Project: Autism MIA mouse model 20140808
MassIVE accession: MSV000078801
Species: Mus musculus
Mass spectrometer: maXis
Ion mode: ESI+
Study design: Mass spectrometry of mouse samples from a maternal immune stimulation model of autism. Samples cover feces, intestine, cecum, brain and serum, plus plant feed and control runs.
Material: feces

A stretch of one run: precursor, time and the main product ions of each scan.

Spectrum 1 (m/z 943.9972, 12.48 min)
<pre>
1. 147.113 0.21
2. 188.071 0.20
3. 294.113 0.18
4. 491.039 0.17
5. 647.970 0.19
6. 715.814 0.17
7. 739.533 0.18
8. 777.245 0.20
9. 804.949 0.18
10. 943.992 1.00
</pre>

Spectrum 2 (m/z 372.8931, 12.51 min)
<pre>
1. 109.029 0.30
2. 192.106 0.31
3. 265.141 0.31
4. 281.891 0.34
5. 291.085 0.32
6. 303.992 0.35
7. 349.965 0.37
8. 354.880 1.00
9. 356.889 0.54
10. 372.897 0.37
</pre>

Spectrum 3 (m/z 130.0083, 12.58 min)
<pre>
1. 46.633 0.51
2. 46.642 0.24
3. 88.488 0.59
4. 99.469 0.81
5. 106.499 0.66
6. 109.002 1.00
7. 115.499 0.43
8. 116.937 0.80
9. 118.006 0.80
</pre>

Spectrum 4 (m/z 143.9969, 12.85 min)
<pre>
1. 97.960 0.22
2. 98.960 0.25
3. 106.963 0.41
4. 110.975 0.18
5. 113.989 0.25
6. 115.968 0.52
7. 116.969 0.19
8. 119.019 0.20
9. 124.979 0.45
10. 133.978 1.00
</pre>

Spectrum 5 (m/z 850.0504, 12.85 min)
<pre>
1. 417.270 0.51
2. 652.300 0.50
3. 679.821 0.43
4. 683.481 0.51
5. 712.929 0.50
6. 748.173 0.54
7. 751.750 0.47
8. 807.997 1.00
9. 808.981 0.43
10. 850.040 0.98
</pre>

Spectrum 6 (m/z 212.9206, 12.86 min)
<pre>
1. 97.958 0.27
2. 115.967 0.25
3. 124.973 0.64
4. 133.978 1.00
5. 142.983 0.48
6. 144.078 0.26
7. 162.986 0.27
8. 163.965 0.46
9. 169.001 0.26
10. 212.917 0.36
</pre>

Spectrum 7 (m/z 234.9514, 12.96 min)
<pre>
1. 112.033 0.20
2. 147.026 0.23
3. 152.985 0.20
4. 159.027 0.20
5. 175.070 0.20
6. 182.012 0.23
7. 195.928 0.21
8. 208.958 0.21
9. 224.121 0.25
10. 234.952 1.00
</pre>

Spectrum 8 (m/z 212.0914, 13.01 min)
<pre>
1. 133.980 1.00
2. 142.985 0.36
3. 152.955 0.21
4. 156.980 0.21
5. 163.960 0.20
6. 172.968 0.22
7. 174.980 0.25
8. 179.969 0.20
9. 194.959 0.27
10. 200.080 0.23
</pre>

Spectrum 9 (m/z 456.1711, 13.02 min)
<pre>
1. 102.056 0.22
2. 252.948 0.23
3. 260.031 0.24
4. 324.998 0.23
5. 350.099 0.22
6. 362.996 0.23
7. 379.369 0.24
8. 387.095 0.22
9. 390.931 0.24
10. 456.165 1.00
</pre>

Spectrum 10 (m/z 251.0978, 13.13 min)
<pre>
1. 133.071 0.29
2. 161.007 0.28
3. 185.099 0.31
4. 198.927 0.59
5. 199.926 0.26
6. 216.942 0.79
7. 219.048 0.26
8. 228.064 0.27
9. 234.950 1.00
10. 235.950 0.41
</pre>

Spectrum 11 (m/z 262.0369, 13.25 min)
<pre>
1. 133.979 1.00
2. 136.123 0.55
3. 159.081 0.53
4. 173.969 0.55
5. 179.001 0.50
6. 213.149 0.50
7. 216.124 0.53
8. 218.072 0.50
9. 246.925 0.85
10. 247.970 0.53
</pre>

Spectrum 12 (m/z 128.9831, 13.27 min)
<pre>
1. 97.993 0.62
2. 100.956 0.59
3. 116.002 0.70
4. 116.931 0.57
5. 118.006 1.00
6. 124.034 0.86
</pre>

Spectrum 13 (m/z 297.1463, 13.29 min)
<pre>
1. 115.963 0.69
2. 181.022 0.69
3. 205.005 0.69
4. 232.989 0.97
5. 237.092 0.68
6. 240.047 0.81
7. 255.132 0.69
8. 255.895 0.76
9. 282.172 0.70
10. 294.925 1.00
</pre>

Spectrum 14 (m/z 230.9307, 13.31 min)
<pre>
1. 106.963 0.39
2. 156.970 0.41
3. 160.072 1.00
4. 172.065 0.40
5. 173.100 0.44
6. 193.122 0.44
7. 196.958 0.48
8. 199.002 0.46
9. 208.125 0.41
10. 228.068 0.43
</pre>

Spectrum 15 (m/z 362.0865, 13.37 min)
<pre>
1. 136.061 1.00
2. 160.951 0.35
3. 161.022 0.37
4. 202.063 0.41
5. 243.109 0.34
6. 253.053 0.44
7. 284.938 0.35
8. 291.924 0.38
9. 313.132 0.35
10. 352.955 0.38
</pre>

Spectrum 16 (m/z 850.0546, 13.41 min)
<pre>
1. 137.041 0.31
2. 263.067 0.40
3. 493.174 0.43
4. 533.722 0.40
5. 547.648 0.32
6. 581.128 0.36
7. 773.611 0.35
8. 792.003 0.41
9. 808.002 1.00
10. 809.015 0.35
</pre>

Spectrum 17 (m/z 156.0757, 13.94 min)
<pre>
1. 92.063 0.71
2. 97.008 0.70
3. 97.067 0.68
4. 110.072 1.00
5. 112.052 0.89
6. 113.052 0.69
7. 121.041 0.70
8. 124.977 0.68
9. 154.046 0.96
10. 154.100 0.65
</pre>

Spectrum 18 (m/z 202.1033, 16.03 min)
<pre>
1. 110.975 0.33
2. 117.081 0.32
3. 144.043 0.32
4. 145.051 1.00
5. 146.056 0.32
6. 156.106 0.35
7. 158.038 0.34
8. 160.074 0.47
9. 160.100 0.57
10. 176.982 0.33
</pre>

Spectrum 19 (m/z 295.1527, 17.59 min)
<pre>
1. 146.060 0.70
2. 223.006 0.51
3. 223.122 0.70
4. 230.006 0.51
5. 251.051 0.64
6. 263.095 0.47
7. 273.162 0.78
8. 293.168 0.95
9. 293.221 0.84
10. 295.150 1.00
</pre>

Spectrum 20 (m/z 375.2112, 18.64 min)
<pre>
1. 107.051 0.68
2. 168.120 0.76
3. 173.057 0.82
4. 260.189 0.90
5. 272.052 1.00
6. 314.107 0.76
7. 324.092 0.70
8. 329.153 0.99
9. 346.055 0.76
10. 373.247 0.92
</pre>

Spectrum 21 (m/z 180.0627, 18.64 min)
<pre>
1. 96.992 0.41
2. 97.985 0.48
3. 120.951 0.42
4. 136.072 0.42
5. 138.966 0.44
6. 146.032 0.46
7. 148.038 1.00
8. 149.051 0.46
9. 151.063 0.54
10. 156.022 0.43
</pre>

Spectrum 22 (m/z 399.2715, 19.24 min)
<pre>
1. 147.076 0.38
2. 147.117 0.38
3. 189.075 0.44
4. 189.136 0.54
5. 223.028 0.53
6. 228.029 0.38
7. 230.117 0.45
8. 381.125 0.38
9. 397.253 1.00
10. 399.275 0.99
</pre>

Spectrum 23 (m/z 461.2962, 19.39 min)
<pre>
1. 136.064 0.37
2. 203.138 0.37
3. 225.078 0.48
4. 273.093 0.40
5. 303.191 0.38
6. 386.024 0.36
7. 396.193 0.42
8. 415.210 0.41
9. 421.140 0.53
10. 461.299 1.00
</pre>

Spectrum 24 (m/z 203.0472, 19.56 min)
<pre>
1. 107.053 0.48
2. 108.053 0.48
3. 148.050 0.34
4. 155.040 0.32
5. 160.075 0.46
6. 161.032 0.34
7. 180.046 0.58
8. 185.032 1.00
9. 189.048 0.38
10. 203.047 0.83
</pre>

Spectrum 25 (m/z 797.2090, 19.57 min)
<pre>
1. 317.138 0.57
2. 392.233 0.56
3. 415.220 0.63
4. 467.101 1.00
5. 468.101 0.78
6. 485.109 0.64
7. 561.545 0.56
8. 639.262 0.55
9. 672.812 0.56
10. 797.199 0.65
</pre>

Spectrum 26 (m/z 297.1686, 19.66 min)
<pre>
1. 151.116 0.48
2. 169.014 0.53
3. 190.083 0.52
4. 216.103 0.45
5. 218.119 0.47
6. 226.009 0.44
7. 233.113 0.49
8. 277.176 0.50
9. 278.194 0.44
10. 297.165 1.00
</pre>

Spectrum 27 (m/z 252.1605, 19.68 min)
<pre>
1. 110.005 0.35
2. 132.998 0.36
3. 149.131 0.57
4. 177.125 0.40
5. 187.047 0.34
6. 198.931 0.57
7. 201.060 0.34
8. 216.938 0.46
9. 234.952 1.00
10. 252.163 0.43
</pre>

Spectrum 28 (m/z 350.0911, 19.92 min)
<pre>
1. 146.061 0.31
2. 225.090 0.34
3. 249.096 0.28
4. 267.102 0.94
5. 295.099 0.48
6. 308.125 0.33
7. 313.112 0.31
8. 343.083 0.31
9. 348.272 0.36
10. 350.094 1.00
</pre>

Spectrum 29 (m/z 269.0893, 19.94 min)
<pre>
1. 125.022 0.35
2. 197.059 0.37
3. 209.045 0.24
4. 215.073 0.29
5. 227.059 0.31
6. 245.064 0.33
7. 249.100 0.33
8. 263.074 0.24
9. 267.122 0.47
10. 269.089 1.00
</pre>

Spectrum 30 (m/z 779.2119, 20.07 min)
<pre>
1. 267.107 0.20
2. 305.192 0.18
3. 325.073 0.25
4. 353.101 0.18
5. 369.063 0.63
6. 387.076 1.00
7. 407.206 0.17
8. 532.239 0.18
9. 574.134 0.89
10. 575.139 0.60
</pre>

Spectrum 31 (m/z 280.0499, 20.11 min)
<pre>
1. 103.057 0.69
2. 131.047 1.00
3. 132.058 0.51
4. 137.037 0.41
5. 161.052 0.40
6. 218.044 0.59
7. 231.029 0.42
8. 238.141 0.41
9. 255.141 0.41
10. 278.217 0.70
</pre>

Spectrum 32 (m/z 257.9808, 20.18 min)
<pre>
1. 109.064 0.29
2. 131.048 0.43
3. 171.111 0.30
4. 172.072 0.32
5. 194.015 1.00
6. 203.033 0.30
7. 223.015 0.28
8. 226.129 0.28
9. 230.093 0.29
10. 239.042 0.46
</pre>

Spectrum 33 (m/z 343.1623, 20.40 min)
<pre>
1. 99.025 0.26
2. 179.062 0.42
3. 197.037 0.34
4. 215.076 0.34
5. 276.088 0.29
6. 308.256 0.51
7. 309.263 0.28
8. 341.151 0.37
9. 341.190 0.58
10. 343.164 1.00
</pre>

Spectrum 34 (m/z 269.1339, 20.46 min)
<pre>
1. 107.103 0.39
2. 151.074 0.54
3. 159.984 0.38
4. 165.092 0.54
5. 165.130 0.38
6. 170.111 0.38
7. 193.089 1.00
8. 239.141 0.38
9. 254.040 0.48
10. 267.118 0.44
</pre>

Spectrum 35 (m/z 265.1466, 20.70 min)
<pre>
1. 142.996 0.62
2. 150.125 0.78
3. 163.064 0.64
4. 181.095 0.68
5. 183.030 0.62
6. 183.070 0.62
7. 212.033 0.61
8. 234.077 1.00
9. 251.975 0.67
10. 253.160 0.77
</pre>

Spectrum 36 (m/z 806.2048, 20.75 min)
<pre>
1. 186.088 0.28
2. 199.074 0.29
3. 367.204 0.31
4. 379.166 1.00
5. 433.172 0.40
6. 463.180 0.39
7. 463.196 0.31
8. 487.177 0.27
9. 533.083 0.27
10. 806.216 0.30
</pre>

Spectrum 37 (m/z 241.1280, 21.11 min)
<pre>
1. 98.982 0.69
2. 151.055 0.62
3. 168.177 0.78
4. 180.094 0.65
5. 182.193 1.00
6. 183.965 0.61
7. 192.092 0.62
8. 193.137 0.74
9. 222.097 0.66
10. 239.143 0.70
</pre>

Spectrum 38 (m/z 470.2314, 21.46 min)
<pre>
1. 187.147 0.52
2. 235.078 0.32
3. 333.099 0.32
4. 345.143 1.00
5. 428.147 0.33
6. 430.287 0.40
7. 435.277 0.38
8. 438.141 0.32
9. 453.274 0.45
10. 468.171 0.34
</pre>

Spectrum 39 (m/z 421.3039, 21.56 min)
<pre>
1. 211.147 0.19
2. 251.177 0.25
3. 283.108 0.19
4. 315.136 0.20
5. 381.142 0.19
6. 389.688 0.19
7. 391.201 0.21
8. 405.263 0.26
9. 419.281 0.25
10. 421.304 1.00
</pre>

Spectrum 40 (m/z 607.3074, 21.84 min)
<pre>
1. 180.106 0.77
2. 214.140 0.63
3. 281.083 0.55
4. 303.164 0.85
5. 344.254 0.65
6. 379.293 1.00
7. 466.226 0.68
8. 604.331 0.70
9. 604.362 0.55
10. 607.304 0.85
</pre>

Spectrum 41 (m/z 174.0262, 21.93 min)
<pre>
1. 94.908 0.35
2. 106.994 0.39
3. 108.851 0.35
4. 120.931 0.33
5. 138.963 0.32
6. 147.011 0.34
7. 151.063 0.32
8. 156.016 0.81
9. 156.961 0.35
10. 165.019 1.00
</pre>

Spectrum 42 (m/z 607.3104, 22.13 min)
<pre>
1. 180.101 1.00
2. 185.123 0.67
3. 217.013 0.68
4. 225.119 0.92
5. 410.215 0.77
6. 590.284 0.69
7. 591.294 0.91
8. 603.376 0.67
9. 605.163 0.83
10. 605.711 0.67
</pre>

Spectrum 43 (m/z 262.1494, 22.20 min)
<pre>
1. 147.119 0.82
2. 153.019 0.85
3. 167.091 0.82
4. 178.103 0.88
5. 215.116 0.89
6. 220.067 0.86
7. 238.020 0.89
8. 239.055 0.90
9. 243.177 0.89
10. 246.126 1.00
</pre>

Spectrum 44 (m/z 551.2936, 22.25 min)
<pre>
1. 211.143 0.40
2. 349.682 0.38
3. 412.158 0.39
4. 478.230 0.34
5. 505.288 1.00
6. 511.316 0.56
7. 523.297 0.80
8. 524.300 0.43
9. 534.236 0.54
10. 549.376 0.52
</pre>

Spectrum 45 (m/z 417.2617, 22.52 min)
<pre>
1. 219.180 0.34
2. 329.747 0.33
3. 333.215 0.33
4. 334.669 0.35
5. 366.052 0.34
6. 369.056 0.39
7. 377.724 0.36
8. 414.325 0.51
9. 415.313 0.63
10. 417.261 1.00
</pre>

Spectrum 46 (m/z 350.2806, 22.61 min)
<pre>
1. 166.995 0.29
2. 171.117 0.35
3. 203.070 0.45
4. 253.083 0.36
5. 257.079 0.32
6. 269.099 0.32
7. 277.218 0.32
8. 277.258 1.00
9. 278.265 0.35
10. 327.177 0.32
</pre>

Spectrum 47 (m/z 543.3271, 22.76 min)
<pre>
1. 161.130 0.55
2. 187.112 0.43
3. 447.284 0.71
4. 489.496 0.62
5. 498.499 0.52
6. 507.493 0.62
7. 525.313 0.40
8. 531.743 0.44
9. 541.295 0.48
10. 543.326 1.00
</pre>

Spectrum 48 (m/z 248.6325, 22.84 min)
<pre>
1. 105.073 0.77
2. 156.062 0.77
3. 188.057 0.81
4. 190.110 0.87
5. 197.138 0.87
6. 201.000 0.80
7. 202.170 0.79
8. 209.108 0.87
9. 218.106 1.00
10. 241.095 0.84
</pre>

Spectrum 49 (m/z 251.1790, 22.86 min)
<pre>
1. 143.091 0.27
2. 169.070 0.27
3. 171.122 0.37
4. 184.077 0.26
5. 204.884 0.30
6. 218.104 0.39
7. 225.101 0.30
8. 227.104 0.68
9. 228.987 0.26
10. 234.948 1.00
</pre>

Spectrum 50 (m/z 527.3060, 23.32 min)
<pre>
1. 151.119 0.41
2. 169.060 0.46
3. 373.708 0.43
4. 407.087 0.43
5. 431.152 0.41
6. 465.304 0.57
7. 479.216 0.51
8. 516.651 0.45
9. 524.682 0.41
10. 525.281 1.00
</pre>

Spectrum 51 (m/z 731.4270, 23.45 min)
<pre>
1. 255.132 0.16
2. 351.217 0.19
3. 369.224 0.19
4. 385.187 1.00
5. 386.186 0.19
6. 403.200 0.51
7. 528.223 0.15
8. 536.246 0.20
9. 554.242 0.22
10. 731.426 0.32
</pre>

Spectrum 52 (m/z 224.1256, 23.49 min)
<pre>
1. 159.037 0.31
2. 166.957 0.35
3. 178.060 0.31
4. 184.965 1.00
5. 194.106 0.35
6. 196.084 0.39
7. 197.073 0.32
8. 201.023 0.31
9. 216.094 0.33
10. 222.117 0.46
</pre>

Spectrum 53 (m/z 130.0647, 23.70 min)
<pre>
1. 117.070 0.20
2. 119.010 0.32
3. 130.064 1.00
</pre>

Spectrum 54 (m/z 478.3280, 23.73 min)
<pre>
1. 177.051 0.47
2. 206.093 0.57
3. 225.089 0.53
4. 395.302 0.50
5. 409.225 0.53
6. 457.346 0.66
7. 459.275 0.43
8. 460.329 1.00
9. 475.336 0.73
10. 476.326 0.60
</pre>

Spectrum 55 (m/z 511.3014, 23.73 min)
<pre>
1. 198.091 1.00
2. 211.177 0.85
3. 227.051 0.61
4. 285.111 0.89
5. 331.247 0.61
6. 340.140 0.62
7. 340.169 0.59
8. 371.213 0.91
9. 378.725 0.66
10. 511.296 0.82
</pre>

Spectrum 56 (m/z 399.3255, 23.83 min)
<pre>
1. 109.102 0.50
2. 240.200 0.51
3. 255.057 0.64
4. 275.200 0.51
5. 309.183 0.61
6. 365.238 0.55
7. 381.320 1.00
8. 397.249 0.69
9. 397.298 0.70
10. 399.323 0.61
</pre>

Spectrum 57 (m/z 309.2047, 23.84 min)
<pre>
1. 107.084 0.21
2. 150.057 0.18
3. 163.017 0.17
4. 241.120 0.17
5. 270.232 0.17
6. 288.148 0.19
7. 303.136 0.17
8. 303.797 0.18
9. 307.152 0.22
10. 309.201 1.00
</pre>

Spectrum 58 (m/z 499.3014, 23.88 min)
<pre>
1. 151.074 0.56
2. 201.032 0.46
3. 294.170 0.43
4. 331.088 1.00
5. 437.301 0.58
6. 451.514 0.48
7. 453.258 0.56
8. 497.325 0.47
9. 497.380 0.62
10. 499.295 0.44
</pre>

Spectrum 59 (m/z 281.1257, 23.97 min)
<pre>
1. 109.102 0.54
2. 147.107 0.46
3. 151.089 0.46
4. 170.963 0.47
5. 172.106 0.54
6. 191.003 0.46
7. 226.120 0.51
8. 260.913 0.46
9. 263.112 0.49
10. 279.191 1.00
</pre>

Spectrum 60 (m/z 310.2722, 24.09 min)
<pre>
1. 163.003 0.59
2. 194.924 0.47
3. 213.091 0.43
4. 228.156 0.44
5. 246.176 0.43
6. 267.075 0.50
7. 277.226 0.43
8. 279.179 0.41
9. 290.722 0.42
10. 310.273 1.00
</pre>

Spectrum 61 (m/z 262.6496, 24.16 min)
<pre>
1. 145.101 0.74
2. 197.113 0.54
3. 207.028 0.68
4. 215.121 0.56
5. 224.128 0.81
6. 233.132 0.83
7. 240.231 0.53
8. 251.141 0.81
9. 251.186 0.57
10. 261.121 1.00
</pre>

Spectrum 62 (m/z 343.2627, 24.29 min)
<pre>
1. 121.102 0.71
2. 163.143 0.53
3. 165.092 0.53
4. 201.023 0.59
5. 214.175 0.68
6. 266.103 0.51
7. 305.206 0.52
8. 314.089 0.50
9. 318.171 0.54
10. 343.264 1.00
</pre>

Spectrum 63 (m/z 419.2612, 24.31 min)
<pre>
1. 107.051 0.45
2. 147.122 0.44
3. 191.114 0.47
4. 206.039 0.45
5. 206.187 0.48
6. 355.268 0.52
7. 400.291 1.00
8. 416.205 0.47
9. 416.241 0.45
10. 417.203 0.80
</pre>

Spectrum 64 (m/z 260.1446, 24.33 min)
<pre>
1. 112.021 0.42
2. 119.085 0.37
3. 141.050 0.41
4. 162.076 0.37
5. 169.094 0.54
6. 210.097 0.39
7. 215.107 0.43
8. 235.155 0.45
9. 242.130 1.00
10. 242.239 0.46
</pre>

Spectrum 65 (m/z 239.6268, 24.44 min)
<pre>
1. 118.062 0.37
2. 126.995 0.36
3. 192.073 0.36
4. 193.069 0.34
5. 199.100 0.41
6. 201.029 0.37
7. 214.938 0.40
8. 228.120 1.00
9. 228.146 0.41
10. 232.995 0.40
</pre>

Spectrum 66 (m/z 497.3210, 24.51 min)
<pre>
1. 192.133 0.48
2. 274.221 0.58
3. 337.191 0.49
4. 348.208 0.68
5. 383.192 0.49
6. 403.243 0.63
7. 425.752 0.50
8. 445.921 0.54
9. 495.379 0.62
10. 497.318 1.00
</pre>

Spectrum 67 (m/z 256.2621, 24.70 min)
<pre>
1. 172.114 0.53
2. 199.024 0.51
3. 208.087 0.50
4. 212.239 0.62
5. 219.073 0.53
6. 234.944 1.00
7. 244.142 0.49
8. 245.100 0.52
9. 253.106 0.50
10. 256.264 0.97
</pre>

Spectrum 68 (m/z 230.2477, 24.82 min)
<pre>
1. 150.089 0.19
2. 166.008 0.15
3. 179.019 0.17
4. 186.104 0.17
5. 197.113 0.16
6. 206.028 0.18
7. 218.989 0.15
8. 220.141 0.17
9. 221.110 0.18
10. 230.247 1.00
</pre>

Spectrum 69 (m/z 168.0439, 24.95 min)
<pre>
1. 107.051 0.40
2. 123.064 0.45
3. 133.094 0.40
4. 134.945 0.40
5. 139.055 0.39
6. 148.013 0.73
7. 150.041 0.82
8. 156.059 0.46
9. 159.038 0.90
10. 168.046 1.00
</pre>

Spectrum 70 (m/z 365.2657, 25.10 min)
<pre>
1. 225.057 0.42
2. 243.016 0.39
3. 249.123 0.46
4. 276.144 0.41
5. 285.082 0.46
6. 345.193 0.41
7. 345.267 0.38
8. 354.678 0.43
9. 363.218 0.51
10. 365.266 1.00
</pre>

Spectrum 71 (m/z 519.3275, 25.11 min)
<pre>
1. 119.089 0.35
2. 184.072 0.36
3. 255.067 0.35
4. 263.150 0.33
5. 357.158 0.37
6. 498.496 1.00
7. 501.313 0.47
8. 507.514 0.43
9. 517.287 0.33
10. 517.329 0.51
</pre>

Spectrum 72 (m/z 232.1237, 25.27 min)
<pre>
1. 139.073 0.52
2. 166.059 0.51
3. 169.037 0.59
4. 177.098 0.50
5. 186.102 0.76
6. 187.051 1.00
7. 196.056 0.83
8. 205.061 0.55
9. 208.073 0.51
10. 223.115 0.54
</pre>

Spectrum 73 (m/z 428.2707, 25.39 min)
<pre>
1. 292.733 0.50
2. 337.250 0.52
3. 356.261 0.60
4. 373.271 0.68
5. 392.288 0.64
6. 411.335 0.57
7. 425.294 0.53
8. 426.279 0.54
9. 426.326 0.64
10. 428.272 1.00
</pre>

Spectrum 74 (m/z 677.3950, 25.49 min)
<pre>
1. 269.103 0.70
2. 270.111 0.62
3. 287.117 0.69
4. 305.127 0.75
5. 333.266 0.40
6. 355.263 0.35
7. 421.270 0.37
8. 431.274 0.41
9. 447.249 0.39
10. 677.400 1.00
</pre>

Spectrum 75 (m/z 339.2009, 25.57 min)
<pre>
1. 145.028 0.54
2. 177.056 1.00
3. 178.056 0.46
4. 269.105 0.88
5. 287.116 0.62
6. 290.145 0.54
7. 305.129 0.77
8. 318.151 0.38
9. 330.193 0.43
10. 337.244 0.69
</pre>

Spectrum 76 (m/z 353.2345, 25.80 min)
<pre>
1. 178.081 0.43
2. 273.093 0.66
3. 278.200 0.49
4. 294.170 0.44
5. 312.189 0.49
6. 320.333 0.46
7. 323.168 0.48
8. 335.215 0.72
9. 335.302 0.43
10. 351.210 1.00
</pre>

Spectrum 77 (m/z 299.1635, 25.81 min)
<pre>
1. 139.059 0.46
2. 140.994 0.42
3. 173.091 0.50
4. 213.097 0.46
5. 227.042 0.45
6. 265.139 0.43
7. 282.279 1.00
8. 293.049 0.43
9. 293.141 0.48
10. 299.167 0.54
</pre>

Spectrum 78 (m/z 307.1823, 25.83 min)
<pre>
1. 214.123 0.55
2. 219.139 0.57
3. 238.011 0.56
4. 244.152 0.55
5. 251.138 0.56
6. 263.970 0.56
7. 264.087 1.00
8. 298.741 0.60
9. 299.133 0.64
10. 303.693 0.56
</pre>

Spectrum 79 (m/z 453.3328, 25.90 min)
<pre>
1. 157.098 0.96
2. 214.991 0.71
3. 253.198 0.71
4. 306.147 0.73
5. 309.141 0.69
6. 357.233 0.76
7. 410.235 0.68
8. 411.206 0.66
9. 433.347 1.00
10. 439.327 0.83
</pre>

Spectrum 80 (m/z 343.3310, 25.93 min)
<pre>
1. 183.073 1.00
2. 208.128 0.67
3. 231.122 0.69
4. 232.151 0.65
5. 275.134 0.67
6. 281.136 0.70
7. 295.146 0.68
8. 301.138 0.75
9. 302.184 0.74
10. 313.670 0.91
</pre>

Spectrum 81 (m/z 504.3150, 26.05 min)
<pre>
1. 143.084 0.53
2. 147.117 0.51
3. 201.163 0.48
4. 420.251 0.55
5. 458.336 0.42
6. 485.212 0.46
7. 501.326 0.44
8. 502.281 0.56
9. 502.352 0.49
10. 504.320 1.00
</pre>

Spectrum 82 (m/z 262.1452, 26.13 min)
<pre>
1. 103.059 0.74
2. 112.031 0.48
3. 181.098 0.54
4. 196.117 0.57
5. 218.150 1.00
6. 240.120 0.50
7. 242.124 0.61
8. 244.946 0.59
9. 249.133 0.75
10. 262.142 0.50
</pre>

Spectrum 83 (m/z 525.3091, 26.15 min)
<pre>
1. 341.307 0.68
2. 365.268 0.67
3. 373.996 0.65
4. 388.167 0.63
5. 395.998 0.77
6. 407.288 0.70
7. 427.147 0.63
8. 495.242 0.65
9. 509.297 0.74
10. 523.321 1.00
</pre>

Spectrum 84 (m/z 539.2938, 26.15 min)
<pre>
1. 131.049 0.74
2. 172.080 0.69
3. 217.109 0.71
4. 229.087 0.76
5. 406.081 0.78
6. 438.478 0.83
7. 495.301 0.88
8. 497.313 0.99
9. 500.980 0.78
10. 507.503 1.00
</pre>

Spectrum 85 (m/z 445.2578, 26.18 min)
<pre>
1. 173.104 0.35
2. 222.905 0.35
3. 395.308 0.39
4. 413.298 0.67
5. 426.336 0.41
6. 427.246 1.00
7. 428.241 0.61
8. 430.701 0.38
9. 443.207 0.49
10. 445.255 0.98
</pre>

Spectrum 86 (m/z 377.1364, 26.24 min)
<pre>
1. 235.072 0.38
2. 266.924 0.32
3. 321.073 0.36
4. 321.242 0.39
5. 330.122 0.35
6. 337.146 0.45
7. 356.080 0.36
8. 356.268 0.39
9. 359.248 0.40
10. 377.136 1.00
</pre>

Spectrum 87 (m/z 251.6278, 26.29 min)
<pre>
1. 50.010 0.62
2. 163.072 0.56
3. 180.107 0.63
4. 200.947 0.60
5. 214.093 0.71
6. 226.155 0.59
7. 229.116 0.57
8. 233.189 0.63
9. 234.957 1.00
10. 240.124 0.75
</pre>

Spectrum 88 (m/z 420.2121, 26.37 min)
<pre>
1. 145.098 0.26
2. 151.087 0.26
3. 291.960 0.26
4. 295.134 0.25
5. 377.165 0.53
6. 383.098 0.26
7. 405.211 0.40
8. 405.309 0.32
9. 409.694 0.25
10. 420.211 1.00
</pre>

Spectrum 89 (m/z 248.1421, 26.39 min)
<pre>
1. 66.073 0.55
2. 139.062 0.60
3. 184.080 0.61
4. 184.110 0.59
5. 191.087 0.58
6. 194.134 0.72
7. 197.043 0.61
8. 198.043 0.65
9. 199.111 0.66
10. 221.151 1.00
</pre>

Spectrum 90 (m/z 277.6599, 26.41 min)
<pre>
1. 71.998 0.29
2. 135.119 0.30
3. 163.151 0.30
4. 169.138 0.31
5. 180.948 0.29
6. 184.118 0.31
7. 187.141 0.38
8. 226.859 0.30
9. 234.953 1.00
10. 266.153 0.34
</pre>

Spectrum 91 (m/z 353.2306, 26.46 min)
<pre>
1. 51.068 0.17
2. 186.060 0.13
3. 216.942 0.13
4. 293.192 0.20
5. 335.125 0.12
6. 336.247 0.15
7. 351.176 0.18
8. 351.217 0.14
9. 351.331 0.13
10. 353.226 1.00
</pre>

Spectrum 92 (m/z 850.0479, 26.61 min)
<pre>
1. 204.037 0.41
2. 279.831 0.47
3. 344.138 0.39
4. 353.231 0.57
5. 503.350 0.41
6. 505.257 0.46
7. 595.402 0.43
8. 768.330 0.51
9. 788.295 0.40
10. 807.988 1.00
</pre>

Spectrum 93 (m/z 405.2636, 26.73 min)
<pre>
1. 229.141 0.52
2. 252.183 0.48
3. 265.150 0.52
4. 288.284 0.49
5. 296.833 0.49
6. 305.164 0.52
7. 336.209 0.52
8. 371.247 0.64
9. 403.193 1.00
10. 405.258 0.51
</pre>

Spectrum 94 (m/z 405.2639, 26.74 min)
<pre>
1. 70.884 0.37
2. 147.116 0.37
3. 161.130 0.44
4. 195.135 0.53
5. 203.166 0.38
6. 215.148 0.53
7. 353.247 1.00
8. 363.071 0.49
9. 363.298 0.38
10. 405.263 0.41
</pre>

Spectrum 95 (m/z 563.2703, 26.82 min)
<pre>
1. 104.107 0.28
2. 291.057 1.00
3. 292.067 0.74
4. 294.243 0.28
5. 295.153 0.28
6. 297.213 0.28
7. 505.129 0.28
8. 526.313 0.31
9. 560.263 0.64
10. 561.272 0.51
</pre>

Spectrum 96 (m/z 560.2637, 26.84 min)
<pre>
1. 216.167 0.14
2. 291.062 1.00
3. 291.122 0.14
4. 292.064 0.19
5. 293.063 0.22
6. 445.266 0.13
7. 447.248 0.13
8. 558.301 0.14
9. 558.411 0.12
10. 560.258 0.54
</pre>

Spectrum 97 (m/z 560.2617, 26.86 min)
<pre>
1. 159.122 0.09
2. 181.087 0.09
3. 222.006 0.09
4. 291.063 1.00
5. 342.145 0.10
6. 376.734 0.09
7. 428.710 0.11
8. 499.218 0.09
9. 558.291 0.10
10. 560.263 0.36
</pre>

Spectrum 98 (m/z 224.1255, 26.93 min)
<pre>
1. 122.057 0.59
2. 148.059 0.50
3. 181.952 1.00
4. 184.042 0.50
5. 187.003 0.48
6. 189.094 0.57
7. 198.951 0.53
8. 200.102 0.47
9. 207.987 0.48
10. 215.119 0.48
</pre>

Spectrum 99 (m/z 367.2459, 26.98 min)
<pre>
1. 215.122 0.16
2. 223.068 0.17
3. 239.147 0.16
4. 260.142 0.16
5. 314.170 0.18
6. 319.168 0.19
7. 319.682 0.16
8. 340.671 0.17
9. 365.346 0.42
10. 367.242 1.00
</pre>

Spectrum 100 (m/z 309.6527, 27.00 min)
<pre>
1. 143.005 0.49
2. 210.135 0.48
3. 220.046 0.51
4. 221.124 0.48
5. 231.114 0.52
6. 242.973 0.53
7. 268.151 0.48
8. 286.123 0.51
9. 290.211 1.00
10. 299.164 0.54
</pre>

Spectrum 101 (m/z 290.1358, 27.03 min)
<pre>
1. 145.103 0.19
2. 182.081 0.21
3. 185.140 0.20
4. 188.100 0.19
5. 201.167 0.32
6. 224.123 0.61
7. 233.129 0.68
8. 242.135 1.00
9. 281.122 0.22
10. 290.134 0.37
</pre>

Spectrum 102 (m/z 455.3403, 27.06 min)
<pre>
1. 145.095 0.49
2. 193.182 0.61
3. 213.164 0.58
4. 229.200 0.56
5. 233.137 0.44
6. 357.274 0.55
7. 359.229 0.65
8. 439.347 1.00
9. 453.350 0.63
10. 455.341 0.57
</pre>

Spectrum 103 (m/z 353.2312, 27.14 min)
<pre>
1. 207.065 0.15
2. 243.091 0.15
3. 247.072 0.15
4. 271.050 0.15
5. 330.137 0.15
6. 335.211 0.19
7. 337.242 0.17
8. 351.210 0.18
9. 351.336 0.15
10. 353.229 1.00
</pre>

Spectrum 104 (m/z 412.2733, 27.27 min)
<pre>
1. 119.080 0.34
2. 161.125 0.38
3. 215.180 0.49
4. 271.228 0.97
5. 351.189 0.34
6. 357.279 1.00
7. 369.197 0.31
8. 395.229 0.37
9. 409.244 0.37
10. 410.264 0.39
</pre>

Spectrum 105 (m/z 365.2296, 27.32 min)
<pre>
1. 199.147 0.49
2. 207.119 0.29
3. 299.122 0.30
4. 301.162 0.34
5. 308.292 0.45
6. 319.860 0.33
7. 321.280 0.38
8. 334.167 0.30
9. 346.703 0.38
10. 365.229 1.00
</pre>

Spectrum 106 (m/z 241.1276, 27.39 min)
<pre>
1. 167.072 0.43
2. 182.070 0.45
3. 187.065 0.54
4. 187.092 0.42
5. 197.085 0.46
6. 200.057 0.41
7. 218.115 0.46
8. 232.123 0.44
9. 233.052 0.44
10. 241.129 1.00
</pre>

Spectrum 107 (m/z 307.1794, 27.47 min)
<pre>
1. 107.087 0.55
2. 140.007 0.54
3. 191.101 0.46
4. 227.092 0.47
5. 232.122 1.00
6. 285.091 0.46
7. 291.273 0.75
8. 298.143 0.48
9. 305.303 0.57
10. 307.181 0.50
</pre>

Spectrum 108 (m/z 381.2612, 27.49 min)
<pre>
1. 137.062 0.52
2. 153.084 0.46
3. 177.088 0.40
4. 340.187 0.58
5. 350.188 0.43
6. 352.133 0.42
7. 361.950 0.44
8. 379.242 0.71
9. 379.326 0.84
10. 381.257 1.00
</pre>

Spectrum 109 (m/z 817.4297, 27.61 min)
<pre>
1. 177.088 0.42
2. 178.945 0.32
3. 229.129 0.32
4. 293.253 0.34
5. 296.223 0.32
6. 348.307 0.40
7. 412.214 0.35
8. 485.300 0.32
9. 664.666 0.33
10. 817.435 1.00
</pre>

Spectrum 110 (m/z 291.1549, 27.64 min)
<pre>
1. 162.078 0.47
2. 167.986 0.55
3. 220.882 0.48
4. 232.230 0.50
5. 243.218 0.50
6. 245.155 1.00
7. 258.132 0.50
8. 269.105 0.48
9. 270.147 0.49
10. 291.157 0.63
</pre>

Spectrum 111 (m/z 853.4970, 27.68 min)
<pre>
1. 187.059 0.38
2. 247.081 1.00
3. 357.276 0.22
4. 399.170 0.20
5. 457.362 0.24
6. 457.373 0.20
7. 459.352 0.22
8. 566.575 0.20
9. 808.002 0.29
10. 850.047 0.39
</pre>

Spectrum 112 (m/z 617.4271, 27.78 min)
<pre>
1. 135.116 0.39
2. 303.180 0.27
3. 355.259 0.34
4. 357.278 1.00
5. 358.282 0.42
6. 361.273 0.35
7. 381.178 0.28
8. 429.235 0.27
9. 465.246 0.27
10. 521.298 0.27
</pre>

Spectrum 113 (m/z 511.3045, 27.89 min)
<pre>
1. 161.137 0.25
2. 258.055 0.24
3. 357.282 0.54
4. 411.258 0.23
5. 413.266 0.42
6. 415.280 0.71
7. 429.221 0.26
8. 484.333 0.29
9. 496.321 0.25
10. 511.303 1.00
</pre>

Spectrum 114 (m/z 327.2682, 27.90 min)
<pre>
1. 112.016 0.58
2. 121.104 0.56
3. 173.049 0.56
4. 180.056 0.62
5. 220.164 0.68
6. 250.109 0.60
7. 255.154 1.00
8. 257.098 0.60
9. 325.162 0.69
10. 325.323 0.85
</pre>

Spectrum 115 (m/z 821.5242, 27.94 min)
<pre>
1. 413.263 0.66
2. 429.235 0.48
3. 429.261 0.42
4. 430.246 0.36
5. 431.276 0.36
6. 436.315 0.32
7. 449.250 0.54
8. 695.329 0.39
9. 819.499 0.35
10. 821.529 1.00
</pre>

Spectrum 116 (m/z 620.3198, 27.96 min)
<pre>
1. 156.077 0.35
2. 228.158 0.36
3. 230.042 1.00
4. 231.052 0.35
5. 357.275 0.31
6. 416.269 0.28
7. 465.252 0.37
8. 576.873 0.28
9. 595.285 0.31
10. 620.324 0.87
</pre>

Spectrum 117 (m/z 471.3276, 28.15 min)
<pre>
1. 146.101 0.67
2. 189.167 0.65
3. 279.299 0.54
4. 308.081 0.54
5. 339.253 0.76
6. 405.268 0.59
7. 423.338 0.69
8. 439.141 0.60
9. 449.147 0.74
10. 469.291 1.00
</pre>

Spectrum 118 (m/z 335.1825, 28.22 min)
<pre>
1. 141.975 0.18
2. 245.101 0.18
3. 248.935 0.18
4. 257.976 0.19
5. 263.235 0.25
6. 276.928 0.19
7. 310.229 0.17
8. 324.174 0.18
9. 333.208 0.32
10. 335.181 1.00
</pre>
